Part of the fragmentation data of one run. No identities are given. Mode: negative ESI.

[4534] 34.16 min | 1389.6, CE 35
strong (>30%): 1047.3 1255.3 1257.4 1348.5 1366.5 1367.4 1368.3 1369.3
medium (5-30%): 1064.7 1065.3 1224.5 1225.6 1226.6 1370.5

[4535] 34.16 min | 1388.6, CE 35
strong (>30%): 1341.3 1347.4 1348.3 1349.6 1365.3 1366.4 1367.4 1368.3
medium (5-30%): 931.5 1047.2 1225.2 1226.3 1255.4 1369.6

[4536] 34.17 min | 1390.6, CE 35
strong (>30%): 1047.3 1065.4 1367.4 1368.5 1369.5
medium (5-30%): 455.1 1048.2 1066.4 1225.7 1226.5 1227.2 1255.6 1342.4 1370.5

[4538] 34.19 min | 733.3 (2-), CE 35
strong (>30%): 687.3 710.1
medium (5-30%): 686.2 709.5 1375.4
weak (<5%): 1373.3 1376.6

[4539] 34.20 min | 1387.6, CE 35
strong (>30%): 1346.4 1347.5 1348.4 1367.5
medium (5-30%): 931.3 1223.4 1225.4 1255.3 1349.2 1365.6 1366.5 1368.4
weak (<5%): 1253.5 1256.1

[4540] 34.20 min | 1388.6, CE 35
strong (>30%): 1347.4 1366.5 1367.4 1368.5 1369.4
medium (5-30%): 931.3 1225.3 1226.5 1256.9 1348.7 1349.5 1350.4 1364.7 1365.5

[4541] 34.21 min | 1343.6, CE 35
strong (>30%): 1179.4 1180.5 1181.4 1182.4 1209.4 1210.4 1211.4 1212.4
medium (5-30%): 885.5 887.4 1047.4 1048.5 1049.3 1050.4

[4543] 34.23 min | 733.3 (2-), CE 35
strong (>30%): 687.3 710.3
medium (5-30%): 709.6 1375.3
weak (<5%): 1376.5

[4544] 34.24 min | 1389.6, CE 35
strong (>30%): 1047.5 1065.3 1225.4 1227.4 1348.5 1367.4 1368.5 1369.4
medium (5-30%): 915.1 932.4 1256.4 1362.4 1366.4 1370.3

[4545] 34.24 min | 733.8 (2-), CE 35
strong (>30%): 687.4 710.0 710.6
medium (5-30%): 1375.5 1376.5

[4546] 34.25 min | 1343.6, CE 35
strong (>30%): 1179.4 1181.4 1182.5 1209.4 1211.4 1212.4
medium (5-30%): 887.4 1047.4 1048.5 1049.4 1050.3 1180.3 1210.4
weak (<5%): 888.4

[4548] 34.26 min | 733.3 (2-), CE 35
strong (>30%): 687.3 710.1
medium (5-30%): 710.7 1375.4
weak (<5%): 709.0

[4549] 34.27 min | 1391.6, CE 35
strong (>30%): 1047.3 1065.3 1226.9 1256.9 1257.8 1259.3 1368.5 1369.4 1370.4
medium (5-30%): 933.2 1048.2 1227.6 1260.3 1355.6

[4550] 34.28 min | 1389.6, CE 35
strong (>30%): 1348.5 1367.4 1368.5 1369.4 1370.4
medium (5-30%): 1048.4 1065.4 1226.3 1227.4 1255.4 1258.4 1349.4 1350.5 1351.8

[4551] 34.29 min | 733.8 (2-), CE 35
strong (>30%): 710.2
medium (5-30%): 687.1 687.9 1375.4
weak (<5%): 1376.5

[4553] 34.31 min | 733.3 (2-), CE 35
strong (>30%): 687.3 710.1
medium (5-30%): 1375.4

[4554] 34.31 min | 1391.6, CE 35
strong (>30%): 1065.3 1368.4 1369.5 1370.5 1371.5
medium (5-30%): 1047.2 1227.5 1228.7 1257.6 1259.5 1260.5 1343.3 1353.3 1354.7

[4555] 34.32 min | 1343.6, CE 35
strong (>30%): 1181.3 1182.4 1211.3 1212.5
medium (5-30%): 887.4 1049.3 1050.3 1179.3 1209.4 1296.3
weak (<5%): 888.3 1297.4

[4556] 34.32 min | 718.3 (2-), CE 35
strong (>30%): 672.1 694.2 695.4 1343.3 1345.4
medium (5-30%): 649.4 671.1 672.9 1344.6 1346.5
weak (<5%): 578.1 650.4 1341.5

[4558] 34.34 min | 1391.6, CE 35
strong (>30%): 1368.4 1369.5 1370.4
medium (5-30%): 933.5 1047.1 1048.0 1227.5 1228.4 1256.6 1258.4 1343.3 1371.8 1372.6 1375.2

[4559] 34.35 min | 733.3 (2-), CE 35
strong (>30%): 687.2 710.2
medium (5-30%): 1375.5

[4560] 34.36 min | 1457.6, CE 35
strong (>30%): 1211.4 1212.3 1233.3 1343.5 1375.5 1376.6
medium (5-30%): 1213.3 1234.0 1234.8 1344.6 1365.6 1366.5 1367.4 1401.6

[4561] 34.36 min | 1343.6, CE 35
strong (>30%): 1181.3 1182.4 1211.4 1212.5
medium (5-30%): 887.3 1049.4 1050.4 1209.5 1296.4 1297.4
weak (<5%): 888.5 1079.4 1179.3 1295.8

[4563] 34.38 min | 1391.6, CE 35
strong (>30%): 1047.3 1048.2 1066.6 1257.5 1368.4 1369.4 1370.5
medium (5-30%): 1065.5 1228.4 1259.3 1352.8 1359.7 1367.3 1371.6

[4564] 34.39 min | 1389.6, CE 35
strong (>30%): 1047.5 1225.3 1348.4 1367.3 1368.4 1369.4
medium (5-30%): 931.4 1065.3 1226.8 1257.4 1340.8 1341.7 1349.5 1370.4

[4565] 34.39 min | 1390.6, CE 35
strong (>30%): 1257.5 1367.4 1368.5 1369.6 1370.4 1371.4
medium (5-30%): 1047.5 1065.4 1227.6 1256.3 1343.4 1349.5 1350.5 1351.4

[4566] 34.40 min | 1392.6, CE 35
strong (>30%): 1047.4 1228.6 1229.9 1369.4 1370.6
medium (5-30%): 1048.5 1096.6 1257.4 1258.4 1259.5 1260.5 1286.0 1353.4 1371.5

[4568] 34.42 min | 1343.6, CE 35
strong (>30%): 1181.3 1182.4 1211.4 1212.4 1296.3
medium (5-30%): 887.3 1049.3 1050.4 1297.3
weak (<5%): 888.4 1209.5 1295.7

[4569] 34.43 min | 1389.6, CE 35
strong (>30%): 1047.2 1225.4 1257.5 1348.4 1367.5 1368.5 1369.4 1370.4
medium (5-30%): 931.4 1227.5 1255.3 1258.6 1350.3 1351.6

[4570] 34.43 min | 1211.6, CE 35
strong (>30%): 1049.3 1050.4
medium (5-30%): 887.3 917.2
weak (<5%): 888.4 918.3 1079.4 1080.5

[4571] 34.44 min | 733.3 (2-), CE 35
strong (>30%): 687.1 710.0
medium (5-30%): 687.8 710.7 1375.5
weak (<5%): 1376.6

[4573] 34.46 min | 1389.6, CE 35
strong (>30%): 1257.3 1367.6 1368.6 1369.6 1370.7
medium (5-30%): 931.4 933.2 1047.6 1224.0 1225.5 1255.4 1297.4 1342.3 1350.2

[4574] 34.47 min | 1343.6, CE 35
strong (>30%): 1181.4 1182.4 1211.4 1212.4
medium (5-30%): 887.3 1049.4 1050.4 1296.3 1297.3
weak (<5%): 888.3 1209.5

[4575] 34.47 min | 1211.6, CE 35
strong (>30%): 1049.3 1050.3
medium (5-30%): 887.4 917.3 918.5
weak (<5%): 888.3 1031.4 1079.3 1080.4

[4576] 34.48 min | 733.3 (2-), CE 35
strong (>30%): 687.1 710.1
medium (5-30%): 687.8 1375.6
weak (<5%): 596.7 664.9 689.4 1376.5

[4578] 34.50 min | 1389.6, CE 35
strong (>30%): 1225.5 1227.4 1257.5 1348.4 1367.4 1368.8 1369.5
medium (5-30%): 1224.4 1226.4 1228.3 1256.4 1308.3 1349.5 1370.5

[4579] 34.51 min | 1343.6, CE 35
strong (>30%): 1181.4 1182.4 1211.4 1212.5
medium (5-30%): 887.3 1049.4 1050.4 1296.3
weak (<5%): 888.4 1209.5 1297.3

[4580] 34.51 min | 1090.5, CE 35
strong (>30%): 1044.3

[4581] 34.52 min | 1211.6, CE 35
strong (>30%): 1049.4 1050.3
medium (5-30%): 887.4 917.3
weak (<5%): 755.2 888.4 918.4 1079.3

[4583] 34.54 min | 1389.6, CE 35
strong (>30%): 1225.5 1227.5 1348.5 1367.5 1368.4 1369.6
medium (5-30%): 931.4 1226.4 1255.2 1256.2 1257.4 1350.5 1351.4 1370.6

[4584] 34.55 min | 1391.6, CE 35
strong (>30%): 1065.6 1227.0 1257.6 1258.7 1368.4 1369.4 1370.4 1371.8
medium (5-30%): 1047.7 1049.4 1227.8 1343.5 1345.3 1362.6

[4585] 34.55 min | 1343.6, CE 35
strong (>30%): 1181.4 1182.4 1211.4 1212.4
medium (5-30%): 887.4 1049.4 1050.3 1180.8 1209.3
weak (<5%): 888.4 1079.5 1179.4 1296.3 1297.5

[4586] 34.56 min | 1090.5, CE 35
strong (>30%): 1044.3

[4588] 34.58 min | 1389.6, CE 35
strong (>30%): 1348.4 1349.6 1368.4 1369.5
medium (5-30%): 1063.3 1224.6 1225.3 1226.5 1227.5 1228.6 1343.2 1350.4 1367.3 1370.4

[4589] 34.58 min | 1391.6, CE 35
strong (>30%): 1226.4 1227.5 1368.4 1369.4 1370.4 1371.5
medium (5-30%): 933.4 1047.4 1065.4 1229.4 1256.6 1257.4 1258.4 1372.5

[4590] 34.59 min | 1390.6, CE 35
strong (>30%): 1225.3 1226.4 1227.2 1349.4 1351.5 1367.5 1368.7 1369.5 1370.4
medium (5-30%): 1227.9 1228.8 1350.7 1371.0 1371.7

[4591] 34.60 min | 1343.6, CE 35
strong (>30%): 1181.3 1182.4 1211.4 1212.4
medium (5-30%): 887.4 1049.4 1050.5 1209.4
weak (<5%): 888.4 1179.4

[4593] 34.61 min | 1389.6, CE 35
strong (>30%): 1348.4 1349.5 1350.5 1367.4 1369.5
medium (5-30%): 931.4 1224.8 1225.6 1226.4 1227.5 1255.4 1256.3 1368.5 1370.5

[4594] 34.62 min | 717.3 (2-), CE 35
strong (>30%): 671.1 694.0 1343.4 1344.4
medium (5-30%): 649.2 671.8 694.7
weak (<5%): 650.3 662.1 669.9 692.4 1341.4

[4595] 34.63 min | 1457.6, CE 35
strong (>30%): 1343.4
medium (5-30%): 1212.6 1213.7 1233.5 1234.3 1235.6 1236.5 1344.5 1365.2 1366.6 1387.4 1409.2 1410.0 1421.2

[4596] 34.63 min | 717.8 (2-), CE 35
strong (>30%): 671.2 694.3 1343.5 1344.4
medium (5-30%): 671.9 695.3 1342.8 1345.5
weak (<5%): 649.2 662.3 693.1

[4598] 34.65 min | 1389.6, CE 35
strong (>30%): 1348.5 1349.4 1350.4 1367.3 1368.4 1369.4
medium (5-30%): 1224.4 1225.5 1226.3 1227.4 1255.2 1347.9 1351.5 1370.5

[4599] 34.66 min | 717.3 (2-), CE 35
strong (>30%): 671.3 694.2 1343.3
medium (5-30%): 1344.5
weak (<5%): 669.9 692.3 693.3

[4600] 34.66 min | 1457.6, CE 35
strong (>30%): 1343.4
medium (5-30%): 1211.5 1234.3 1236.4 1344.2 1346.7 1365.3 1366.6 1375.4 1387.5 1389.2 1409.3 1417.1 1419.1

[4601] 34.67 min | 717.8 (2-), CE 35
strong (>30%): 671.4 694.3 1343.4 1344.4
medium (5-30%): 672.2 695.2 1345.4
weak (<5%): 649.3 662.3

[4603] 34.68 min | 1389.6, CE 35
strong (>30%): 1348.4 1349.5 1350.4 1367.4 1368.5 1369.4
medium (5-30%): 1224.3 1225.4 1226.4 1227.4 1256.5 1257.4 1351.5 1370.4

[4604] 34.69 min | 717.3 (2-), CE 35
strong (>30%): 671.1 694.2 1343.3 1344.5
medium (5-30%): 662.4 671.8
weak (<5%): 649.4

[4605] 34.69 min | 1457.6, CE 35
strong (>30%): 1343.4
medium (5-30%): 1211.6 1212.5 1213.5 1214.6 1233.4 1234.3 1235.3 1344.5 1346.4 1365.4 1366.4 1409.2 1419.5

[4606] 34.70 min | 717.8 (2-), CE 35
strong (>30%): 671.1 694.2 1343.4
medium (5-30%): 671.8 672.5 695.2 1344.4 1345.4
weak (<5%): 662.2

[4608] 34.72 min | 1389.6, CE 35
strong (>30%): 1348.4 1349.3 1367.4 1368.4 1369.4
medium (5-30%): 931.7 1225.5 1226.2 1228.4 1254.4 1257.5 1350.3 1351.5 1370.5

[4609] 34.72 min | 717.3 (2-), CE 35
strong (>30%): 671.1 694.0 1343.4 1344.5
medium (5-30%): 671.9 694.7 1342.7
weak (<5%): 649.3 662.6 670.2 673.1

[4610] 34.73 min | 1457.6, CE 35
strong (>30%): 1212.4 1233.4 1343.4 1344.5
medium (5-30%): 1211.5 1213.5 1234.4 1235.4 1345.5 1365.2 1367.3 1368.3 1389.4 1409.5

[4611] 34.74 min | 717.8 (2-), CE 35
strong (>30%): 671.4 694.3 1343.3 1344.4
medium (5-30%): 672.2 695.1 1345.4
weak (<5%): 662.1

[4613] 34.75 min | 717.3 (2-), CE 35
strong (>30%): 671.1 694.0 1343.4
medium (5-30%): 649.2 671.9 694.7 1344.5
weak (<5%): 662.0 692.2

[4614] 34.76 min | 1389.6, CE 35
strong (>30%): 1348.5 1349.5 1350.5 1367.4 1368.5 1369.4
medium (5-30%): 931.6 1225.3 1227.3 1228.5 1255.5 1258.4 1351.5 1370.4

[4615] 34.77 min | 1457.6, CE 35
strong (>30%): 1211.4 1212.4 1213.4 1233.4 1234.4 1235.4 1343.3
medium (5-30%): 1236.5 1344.3 1345.4 1365.2 1389.4 1408.6 1410.7

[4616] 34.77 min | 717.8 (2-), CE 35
strong (>30%): 671.1 671.9 694.1 694.9 1343.4 1344.4 1345.4
weak (<5%): 649.3 662.4 670.5 673.1 693.0

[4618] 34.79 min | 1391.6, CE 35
strong (>30%): 1368.6 1369.5 1370.5 1371.4
medium (5-30%): 933.4 1227.4 1228.5 1230.5 1257.3 1343.3 1350.4 1353.3 1354.4 1372.4

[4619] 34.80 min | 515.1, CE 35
strong (>30%): 353.0
medium (5-30%): 202.9 255.0 299.0 317.0 335.0 354.0
weak (<5%): 173.0 179.0 300.0

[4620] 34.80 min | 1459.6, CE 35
strong (>30%): 1212.6 1213.5 1235.3 1236.4 1343.4 1344.4 1345.4 1346.4 1411.0
medium (5-30%): 1214.4 1234.3 1365.4 1366.2 1411.8

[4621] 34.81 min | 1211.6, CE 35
strong (>30%): 1049.4 1050.4
medium (5-30%): 887.4 917.3
weak (<5%): 869.3 888.4 918.4 1031.4 1032.4 1079.4 1080.3

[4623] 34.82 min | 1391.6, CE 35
strong (>30%): 1353.4 1354.3 1368.4 1369.6 1370.5 1371.4 1372.5
medium (5-30%): 933.4 1226.8 1228.5 1257.4 1258.6 1345.0 1355.3

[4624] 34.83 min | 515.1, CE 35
strong (>30%): 353.0
medium (5-30%): 203.0 255.1 298.9 317.0 335.1 354.0
weak (<5%): 173.1 179.0 299.9 471.1

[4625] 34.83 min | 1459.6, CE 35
strong (>30%): 1212.4 1213.5 1214.3 1235.2 1236.1 1237.2 1343.6 1344.7 1345.4 1346.5 1410.9 1411.6
medium (5-30%): 1215.5 1365.4

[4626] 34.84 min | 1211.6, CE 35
strong (>30%): 1049.3 1050.3
medium (5-30%): 887.3 888.4 917.4
weak (<5%): 869.3 918.5 1031.3 1032.5 1079.3 1080.4

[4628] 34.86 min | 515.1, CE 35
strong (>30%): 353.1
medium (5-30%): 203.0 299.0 317.1 354.1
weak (<5%): 173.0 179.1 255.0 335.1

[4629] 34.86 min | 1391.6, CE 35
strong (>30%): 1353.4 1369.4 1370.5
medium (5-30%): 933.5 1042.5 1227.3 1228.4 1257.4 1258.4 1344.4 1354.4 1355.5 1371.5
weak (<5%): 1345.2

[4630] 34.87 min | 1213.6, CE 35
strong (>30%): 1049.4 1051.4 1052.4
medium (5-30%): 889.3 890.5 919.3 1050.4
weak (<5%): 757.4 887.4 920.4 1081.4 1082.3

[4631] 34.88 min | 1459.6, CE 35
strong (>30%): 1213.4 1214.7 1235.5 1236.6 1345.4 1411.4
medium (5-30%): 1237.4 1346.4 1365.5 1367.4 1368.1 1389.1 1410.7 1412.3

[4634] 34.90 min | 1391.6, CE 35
strong (>30%): 1227.5 1228.6 1257.3 1353.4 1354.3 1368.3 1369.3 1370.4 1371.5
medium (5-30%): 934.2 1047.3 1260.6 1350.4 1355.5

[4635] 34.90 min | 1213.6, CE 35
strong (>30%): 1051.4 1052.4
medium (5-30%): 889.3 890.4 919.4 1049.3 1050.6 1081.5
weak (<5%): 757.2 887.4 917.3 920.5 1082.4

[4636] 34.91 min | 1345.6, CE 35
strong (>30%): 1183.5 1184.4 1211.4 1213.4 1214.5
medium (5-30%): 889.4 890.4 1051.4 1052.5 1181.4 1182.6 1212.6
weak (<5%): 1049.4 1050.4

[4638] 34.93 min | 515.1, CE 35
strong (>30%): 353.0
medium (5-30%): 203.0 299.0 317.0 354.0
weak (<5%): 172.9 175.0 179.1 255.0 300.1 335.0

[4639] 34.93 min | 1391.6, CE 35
strong (>30%): 1369.3 1370.5 1371.5
medium (5-30%): 933.3 934.2 1065.4 1226.6 1227.4 1228.5 1230.5 1257.6 1353.3 1354.2 1355.5

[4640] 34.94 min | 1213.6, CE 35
strong (>30%): 1051.3 1052.4
medium (5-30%): 889.4 890.4 919.2 1049.3
weak (<5%): 757.4 920.4 1081.3

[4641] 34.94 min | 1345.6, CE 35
strong (>30%): 1183.4 1184.4 1213.5 1214.5
medium (5-30%): 889.4 1049.5 1051.2 1052.5 1181.4 1182.6 1211.4 1212.6
weak (<5%): 890.4

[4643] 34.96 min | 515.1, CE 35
strong (>30%): 353.0
medium (5-30%): 202.9 255.0 299.0 316.9 335.1 354.0
weak (<5%): 173.0 179.0

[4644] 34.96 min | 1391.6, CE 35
strong (>30%): 1227.5 1369.4 1370.5
medium (5-30%): 933.5 934.5 1064.3 1226.5 1229.4 1257.4 1344.2 1350.6 1353.1 1371.4 1372.4

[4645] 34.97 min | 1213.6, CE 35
strong (>30%): 1051.3 1052.4
medium (5-30%): 889.3 890.4 919.4 1049.4
weak (<5%): 757.3 920.5 1081.4 1082.3

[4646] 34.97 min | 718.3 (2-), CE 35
strong (>30%): 672.2 695.4 1345.5
medium (5-30%): 672.9 694.7 1344.9 1346.4
weak (<5%): 649.2

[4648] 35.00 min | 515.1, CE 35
strong (>30%): 353.0
medium (5-30%): 203.1 299.0 316.9 335.1 354.1
weak (<5%): 173.0 179.0 255.1

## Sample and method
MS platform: Thermo Scientific LTQ FT
